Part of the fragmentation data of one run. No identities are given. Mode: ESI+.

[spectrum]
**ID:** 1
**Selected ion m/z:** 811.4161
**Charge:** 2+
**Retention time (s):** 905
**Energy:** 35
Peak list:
[666.117, 13]
[680.085, 46]
[680.990, 9]
[736.539, 100]
[737.495, 17]
[787.745, 9]
[788.563, 11]
[801.941, 8]
[1164.553, 16]
[1165.537, 10]

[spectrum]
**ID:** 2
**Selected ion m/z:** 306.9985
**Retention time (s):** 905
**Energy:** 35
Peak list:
[130.165, 4]
[261.098, 4]
[265.894, 100]
[289.078, 4]

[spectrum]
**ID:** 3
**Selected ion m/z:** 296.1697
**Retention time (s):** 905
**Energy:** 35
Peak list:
[116.932, 11]
[222.071, 11]
[223.105, 33]
[250.072, 100]
[251.199, 31]
[254.929, 32]
[267.958, 9]
[272.873, 8]
[278.046, 80]
[287.091, 32]

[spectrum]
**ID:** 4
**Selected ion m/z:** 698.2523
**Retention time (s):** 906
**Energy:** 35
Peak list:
[324.829, 64]
[518.281, 56]
[569.114, 45]
[583.641, 48]
[608.112, 29]
[634.999, 42]
[663.569, 44]
[680.315, 100]
[682.977, 50]
[684.269, 58]

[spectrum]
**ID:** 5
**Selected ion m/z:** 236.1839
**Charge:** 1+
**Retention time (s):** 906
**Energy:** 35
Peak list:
[87.101, 49]
[151.100, 8]
[166.068, 100]
[221.028, 4]

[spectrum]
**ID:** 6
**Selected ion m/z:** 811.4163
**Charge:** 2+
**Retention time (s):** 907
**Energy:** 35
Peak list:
[666.092, 13]
[679.958, 41]
[680.591, 23]
[736.583, 100]
[737.511, 21]
[788.141, 20]
[793.165, 8]
[1065.482, 8]
[1164.541, 18]
[1165.548, 11]

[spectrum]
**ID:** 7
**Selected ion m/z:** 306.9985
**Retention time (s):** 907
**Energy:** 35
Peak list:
[130.033, 3]
[260.959, 3]
[265.993, 100]
[283.034, 2]
[283.692, 6]
[288.995, 2]

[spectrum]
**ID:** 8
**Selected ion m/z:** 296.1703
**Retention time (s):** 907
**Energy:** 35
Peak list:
[117.040, 7]
[182.029, 9]
[223.068, 31]
[250.060, 100]
[251.078, 10]
[255.047, 21]
[278.006, 41]
[280.100, 8]
[286.909, 34]
[288.222, 13]

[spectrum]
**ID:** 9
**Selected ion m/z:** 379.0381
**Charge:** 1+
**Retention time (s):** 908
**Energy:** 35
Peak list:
[309.980, 33]
[310.953, 100]
[333.006, 7]

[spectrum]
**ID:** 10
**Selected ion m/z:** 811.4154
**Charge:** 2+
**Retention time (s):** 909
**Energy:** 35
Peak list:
[666.043, 12]
[680.060, 47]
[680.978, 8]
[736.609, 100]
[737.499, 13]
[788.101, 14]
[793.013, 7]
[1065.542, 7]
[1164.469, 14]
[1165.531, 10]

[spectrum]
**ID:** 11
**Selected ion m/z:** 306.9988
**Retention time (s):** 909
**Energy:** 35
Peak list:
[130.152, 2]
[261.206, 3]
[265.886, 100]
[283.091, 3]
[283.720, 3]
[289.053, 3]

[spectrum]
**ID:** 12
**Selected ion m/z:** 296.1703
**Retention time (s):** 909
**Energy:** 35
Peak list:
[116.953, 16]
[222.966, 21]
[250.172, 100]
[251.157, 15]
[252.059, 15]
[255.097, 32]
[277.981, 72]
[279.118, 23]
[280.036, 12]
[286.954, 44]

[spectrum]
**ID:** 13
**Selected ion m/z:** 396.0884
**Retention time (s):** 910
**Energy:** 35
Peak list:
[130.069, 4]
[164.037, 4]
[177.129, 13]
[217.071, 100]
[249.047, 98]
[266.264, 8]
[267.184, 16]
[306.021, 64]
[321.156, 4]
[378.085, 7]

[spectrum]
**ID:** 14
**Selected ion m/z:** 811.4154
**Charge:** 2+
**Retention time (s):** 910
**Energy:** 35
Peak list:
[666.592, 8]
[679.787, 26]
[680.469, 31]
[722.588, 14]
[736.578, 100]
[737.517, 19]
[788.085, 20]
[793.241, 8]
[1164.558, 15]
[1165.587, 11]

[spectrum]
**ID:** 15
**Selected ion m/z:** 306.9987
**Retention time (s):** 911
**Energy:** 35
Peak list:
[130.114, 2]
[261.004, 3]
[265.857, 100]
[289.154, 3]

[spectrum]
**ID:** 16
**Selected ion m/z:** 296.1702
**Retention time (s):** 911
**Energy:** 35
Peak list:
[117.066, 16]
[222.018, 21]
[223.134, 30]
[240.187, 12]
[250.131, 100]
[251.237, 14]
[254.945, 46]
[278.096, 84]
[286.974, 47]
[288.241, 12]

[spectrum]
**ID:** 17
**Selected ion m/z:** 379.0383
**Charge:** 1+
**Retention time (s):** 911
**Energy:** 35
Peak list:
[310.001, 36]
[311.001, 100]
[333.066, 12]

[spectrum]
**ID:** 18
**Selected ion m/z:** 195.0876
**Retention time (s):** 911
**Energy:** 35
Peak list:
[89.090, 2]
[133.087, 2]
[138.115, 100]
[153.952, 3]
[165.095, 14]
[177.094, 4]

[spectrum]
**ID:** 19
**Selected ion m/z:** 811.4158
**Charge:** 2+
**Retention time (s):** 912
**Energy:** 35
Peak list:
[665.768, 8]
[680.088, 44]
[681.006, 9]
[722.701, 13]
[736.569, 100]
[737.539, 14]
[788.089, 18]
[1065.533, 8]
[1164.540, 16]
[1165.539, 9]

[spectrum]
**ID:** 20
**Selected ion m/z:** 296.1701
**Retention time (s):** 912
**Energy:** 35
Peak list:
[222.144, 15]
[223.001, 21]
[250.069, 100]
[251.273, 18]
[252.177, 12]
[255.073, 28]
[277.948, 77]
[279.035, 14]
[279.969, 12]
[286.973, 61]

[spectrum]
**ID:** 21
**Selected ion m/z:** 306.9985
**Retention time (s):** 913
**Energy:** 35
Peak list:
[261.207, 2]
[265.873, 100]

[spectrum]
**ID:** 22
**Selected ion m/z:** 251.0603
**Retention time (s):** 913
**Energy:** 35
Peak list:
[105.073, 10]
[122.008, 40]
[145.059, 9]
[154.056, 35]
[162.057, 72]
[194.139, 100]
[211.020, 6]
[219.139, 6]
[232.974, 12]
[234.952, 35]

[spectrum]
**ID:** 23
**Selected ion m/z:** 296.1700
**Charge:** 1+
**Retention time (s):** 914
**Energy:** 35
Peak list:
[117.050, 17]
[182.089, 17]
[223.173, 35]
[249.913, 93]
[251.008, 12]
[254.970, 38]
[267.913, 17]
[277.968, 100]
[287.042, 56]
[288.021, 14]

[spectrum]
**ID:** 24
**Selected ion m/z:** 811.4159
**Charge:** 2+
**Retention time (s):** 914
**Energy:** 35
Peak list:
[666.054, 25]
[679.874, 56]
[680.516, 51]
[722.670, 28]
[736.315, 98]
[737.007, 100]
[788.132, 29]
[1065.495, 17]
[1164.523, 30]
[1165.530, 20]

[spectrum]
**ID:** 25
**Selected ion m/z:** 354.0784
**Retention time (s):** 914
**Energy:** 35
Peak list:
[130.082, 4]
[177.107, 7]
[207.918, 12]
[225.029, 100]
[279.028, 10]
[336.039, 2]

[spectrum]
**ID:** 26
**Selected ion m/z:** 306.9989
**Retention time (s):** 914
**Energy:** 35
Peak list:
[130.145, 3]
[261.147, 4]
[265.887, 100]
[289.028, 3]

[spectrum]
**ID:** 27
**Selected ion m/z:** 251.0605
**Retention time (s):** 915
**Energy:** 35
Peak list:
[88.079, 59]
[89.110, 15]
[105.042, 12]
[122.153, 33]
[145.134, 13]
[154.124, 33]
[162.112, 67]
[194.090, 100]
[219.220, 9]
[234.994, 36]

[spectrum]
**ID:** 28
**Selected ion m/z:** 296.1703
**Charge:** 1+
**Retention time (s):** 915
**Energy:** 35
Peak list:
[116.959, 24]
[182.143, 17]
[223.081, 24]
[250.141, 100]
[255.022, 21]
[277.970, 76]
[278.867, 23]
[281.128, 25]
[287.070, 58]
[288.127, 24]

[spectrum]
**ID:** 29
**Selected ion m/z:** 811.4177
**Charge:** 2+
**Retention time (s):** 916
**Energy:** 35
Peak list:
[666.528, 12]
[680.091, 77]
[680.998, 14]
[722.416, 11]
[723.061, 12]
[736.371, 100]
[737.053, 90]
[788.151, 26]
[1164.511, 22]
[1165.546, 16]

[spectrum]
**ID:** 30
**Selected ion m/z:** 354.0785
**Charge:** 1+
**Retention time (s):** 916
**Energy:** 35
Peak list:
[130.101, 4]
[177.016, 7]
[207.993, 13]
[225.022, 100]
[279.024, 10]
[336.060, 2]

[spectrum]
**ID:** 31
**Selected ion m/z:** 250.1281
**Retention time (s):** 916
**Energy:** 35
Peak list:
[88.096, 100]
[173.020, 4]
[174.103, 2]
[208.961, 11]
[226.934, 3]
[231.979, 2]

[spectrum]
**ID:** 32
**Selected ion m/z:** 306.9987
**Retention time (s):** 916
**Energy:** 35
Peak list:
[249.031, 2]
[261.036, 3]
[265.905, 100]
[289.167, 2]

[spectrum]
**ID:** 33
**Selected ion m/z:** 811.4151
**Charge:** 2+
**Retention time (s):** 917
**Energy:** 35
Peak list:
[666.091, 13]
[680.093, 47]
[680.991, 10]
[722.919, 6]
[736.587, 100]
[737.507, 23]
[788.177, 20]
[801.697, 6]
[1164.510, 14]
[1165.488, 8]

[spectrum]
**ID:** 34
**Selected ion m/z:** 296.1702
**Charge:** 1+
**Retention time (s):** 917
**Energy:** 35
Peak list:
[182.192, 9]
[222.077, 14]
[223.130, 17]
[250.140, 100]
[250.975, 12]
[251.887, 12]
[254.935, 24]
[268.041, 11]
[277.961, 69]
[287.075, 28]

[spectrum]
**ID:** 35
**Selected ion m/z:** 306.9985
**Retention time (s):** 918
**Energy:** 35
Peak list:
[130.093, 5]
[260.880, 7]
[262.971, 3]
[265.894, 100]
[269.741, 2]
[283.187, 4]
[283.895, 4]
[289.111, 5]

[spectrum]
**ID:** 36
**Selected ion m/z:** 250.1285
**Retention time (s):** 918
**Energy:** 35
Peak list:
[115.073, 8]
[173.015, 26]
[174.159, 15]
[204.090, 9]
[208.932, 100]
[226.934, 19]
[232.035, 20]
[234.038, 12]
[234.982, 7]
[240.981, 5]

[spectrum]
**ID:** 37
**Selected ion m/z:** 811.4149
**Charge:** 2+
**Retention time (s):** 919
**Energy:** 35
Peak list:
[666.005, 14]
[680.095, 51]
[680.992, 11]
[722.671, 15]
[736.566, 100]
[737.491, 20]
[788.128, 17]
[1065.526, 8]
[1164.522, 14]
[1165.523, 9]

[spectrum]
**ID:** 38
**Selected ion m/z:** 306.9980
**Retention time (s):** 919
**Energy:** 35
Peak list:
[130.113, 3]
[261.204, 5]
[265.872, 100]
[282.761, 2]
[288.130, 2]
[289.060, 4]
[298.703, 2]

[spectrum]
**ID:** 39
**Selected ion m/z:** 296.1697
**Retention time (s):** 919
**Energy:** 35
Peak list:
[182.085, 15]
[223.164, 35]
[250.072, 100]
[254.988, 29]
[258.162, 24]
[260.237, 10]
[277.955, 50]
[279.103, 14]
[287.014, 37]
[287.884, 10]

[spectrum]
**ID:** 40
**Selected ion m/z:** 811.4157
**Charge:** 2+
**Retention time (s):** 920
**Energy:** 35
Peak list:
[666.093, 11]
[680.062, 45]
[681.067, 12]
[722.681, 11]
[736.618, 100]
[737.527, 15]
[788.123, 19]
[801.794, 7]
[1164.561, 15]
[1165.595, 9]

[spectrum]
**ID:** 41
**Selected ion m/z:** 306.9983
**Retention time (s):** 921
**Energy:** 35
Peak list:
[130.099, 4]
[261.043, 4]
[265.922, 100]
[283.274, 5]
[283.892, 3]
[298.347, 4]

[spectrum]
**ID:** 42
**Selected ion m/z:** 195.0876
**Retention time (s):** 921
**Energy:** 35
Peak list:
[133.139, 3]
[138.143, 100]
[154.040, 3]
[177.071, 3]

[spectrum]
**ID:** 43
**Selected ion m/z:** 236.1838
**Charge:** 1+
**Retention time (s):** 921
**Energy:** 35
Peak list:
[151.188, 10]
[166.132, 100]
[221.146, 3]

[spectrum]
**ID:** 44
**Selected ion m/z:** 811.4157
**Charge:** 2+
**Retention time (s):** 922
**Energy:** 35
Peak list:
[665.984, 12]
[680.081, 53]
[681.017, 11]
[736.575, 100]
[737.588, 21]
[788.112, 24]
[801.709, 9]
[1065.546, 9]
[1164.581, 18]
[1165.590, 9]

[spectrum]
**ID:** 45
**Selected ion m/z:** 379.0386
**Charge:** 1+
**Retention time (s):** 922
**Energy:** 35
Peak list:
[310.002, 34]
[311.006, 100]
[333.020, 3]

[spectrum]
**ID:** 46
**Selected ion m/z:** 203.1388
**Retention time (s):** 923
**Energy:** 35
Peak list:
[74.218, 25]
[157.198, 7]
[186.151, 100]

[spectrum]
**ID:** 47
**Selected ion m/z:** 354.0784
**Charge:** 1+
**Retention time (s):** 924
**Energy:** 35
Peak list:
[130.128, 3]
[177.152, 7]
[208.031, 11]
[224.964, 100]
[279.003, 11]

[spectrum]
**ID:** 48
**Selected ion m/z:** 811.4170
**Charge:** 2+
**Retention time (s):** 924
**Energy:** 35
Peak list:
[666.089, 12]
[680.081, 45]
[680.974, 9]
[722.611, 13]
[736.585, 100]
[737.505, 18]
[788.108, 17]
[1164.525, 15]
[1165.480, 9]
[1221.652, 7]

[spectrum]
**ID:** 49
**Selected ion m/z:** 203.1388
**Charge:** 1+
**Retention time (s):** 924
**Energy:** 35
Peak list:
[74.116, 25]
[157.224, 9]
[186.086, 100]

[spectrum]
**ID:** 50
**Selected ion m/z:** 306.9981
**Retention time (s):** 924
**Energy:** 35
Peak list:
[130.045, 3]
[261.193, 2]
[265.891, 100]
[289.087, 3]

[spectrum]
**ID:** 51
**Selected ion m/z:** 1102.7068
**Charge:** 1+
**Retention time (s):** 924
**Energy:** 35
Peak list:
[485.226, 16]
[486.249, 21]
[647.322, 11]
[648.306, 28]
[665.276, 68]
[666.296, 100]
[892.139, 10]
[893.068, 10]
[1044.430, 33]
[1084.607, 34]

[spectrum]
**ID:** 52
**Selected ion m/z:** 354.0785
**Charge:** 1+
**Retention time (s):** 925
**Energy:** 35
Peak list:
[130.104, 3]
[177.089, 8]
[207.942, 12]
[225.026, 100]
[279.115, 9]

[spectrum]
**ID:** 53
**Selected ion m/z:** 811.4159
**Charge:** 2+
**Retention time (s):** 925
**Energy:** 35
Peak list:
[666.017, 13]
[679.810, 26]
[680.500, 31]
[722.659, 13]
[736.607, 100]
[737.508, 21]
[787.799, 9]
[788.479, 13]
[1164.521, 15]
[1165.550, 8]

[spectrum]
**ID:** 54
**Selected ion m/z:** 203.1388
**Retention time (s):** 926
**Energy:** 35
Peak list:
[74.106, 24]
[157.157, 7]
[186.085, 100]

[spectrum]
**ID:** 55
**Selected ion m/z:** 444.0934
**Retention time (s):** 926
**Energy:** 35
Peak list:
[211.004, 3]
[251.058, 63]
[314.950, 100]
[369.074, 7]
[380.076, 74]
[426.193, 4]

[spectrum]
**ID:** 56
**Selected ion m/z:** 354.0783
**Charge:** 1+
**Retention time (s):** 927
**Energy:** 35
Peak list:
[130.127, 3]
[177.075, 8]
[208.011, 12]
[225.013, 100]
[279.074, 11]

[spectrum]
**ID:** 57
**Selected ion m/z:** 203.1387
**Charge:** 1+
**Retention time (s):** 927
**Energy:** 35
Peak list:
[74.109, 27]
[157.123, 9]
[186.148, 100]

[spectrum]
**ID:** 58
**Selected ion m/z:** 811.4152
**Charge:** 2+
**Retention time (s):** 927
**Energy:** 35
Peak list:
[666.076, 13]
[680.069, 55]
[681.001, 9]
[722.688, 13]
[736.579, 100]
[737.476, 19]
[787.830, 9]
[788.457, 10]
[1164.517, 15]
[1165.504, 10]

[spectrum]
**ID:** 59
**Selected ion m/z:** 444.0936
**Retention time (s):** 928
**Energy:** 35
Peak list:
[251.050, 65]
[314.954, 100]
[369.048, 9]
[380.042, 69]
[425.830, 4]

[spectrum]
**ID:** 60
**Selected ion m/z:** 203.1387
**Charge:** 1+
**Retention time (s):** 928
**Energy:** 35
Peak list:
[74.115, 26]
[157.147, 9]
[186.080, 100]

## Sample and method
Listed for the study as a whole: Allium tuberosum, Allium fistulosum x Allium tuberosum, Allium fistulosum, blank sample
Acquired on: LTQ-FT (Thermo Fisher Scientific)
Sample: cultivar: Nissatonegi; tissue: leaf; organism: Allium fistulosum
Title: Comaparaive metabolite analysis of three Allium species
